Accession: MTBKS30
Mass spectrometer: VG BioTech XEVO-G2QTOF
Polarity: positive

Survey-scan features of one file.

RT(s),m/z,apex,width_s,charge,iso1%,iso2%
287,510.178,1.3e2,4,-,-,-
288,201.088,3.9e1,2,-,-,-
288,88.039,4.8e1,3,-,-,-
289,509.184,8.4e2,3,1,25,-
289,491.180,5.1e1,3,-,-,-
289,492.176,6.5e1,3,-,-,-
292,648.211,2.5e3,2,1,31,-
292,527.192,2.5e2,3,-,-,-
292,631.196,2.0e2,2,-,-,-
292,509.197,1.6e2,3,-,-,-
292,509.174,1.8e2,2,-,-,-
292,650.234,1.7e2,2,-,-,-
292,491.162,1.0e2,3,-,-,-
293,631.215,1.3e2,3,-,-,-
294,651.219,8.1e1,3,-,-,-
304,607.156,2.8e2,2,1,21,-
304,491.170,8.0e1,2,-,-,-
305,494.183,1.2e2,4,-,-,-
306,122.026,5.9e2,3,-,-,-
306,451.168,1.2e2,3,-,-,-
306,387.161,4.1e1,4,-,-,-
308,632.218,5.3e3,4,1,39,7
308,634.207,3.3e2,3,1,27,-
308,511.211,2.0e2,3,-,-,-
308,483.219,1.8e2,4,-,-,-
308,484.196,1.0e2,3,-,-,-
316,159.080,5.2e1,7,-,-,-
317,451.175,1.4e2,4,-,-,-
318,591.153,7.7e2,6,1,43,8
318,493.186,7.3e2,6,1,32,-
318,511.184,5.2e1,4,-,-,-
318,157.103,2.9e1,7,-,-,-
318,401.172,2.4e1,5,-,-,-
319,475.160,1.3e2,2,-,-,-
319,451.163,6.3e1,3,-,-,-
320,447.183,4.8e1,3,-,-,-
321,452.177,8.5e1,2,-,-,-
328,499.189,3.5e1,5,-,-,-
329,509.162,9.0e1,7,-,-,-
329,481.197,8.1e1,2,-,-,-
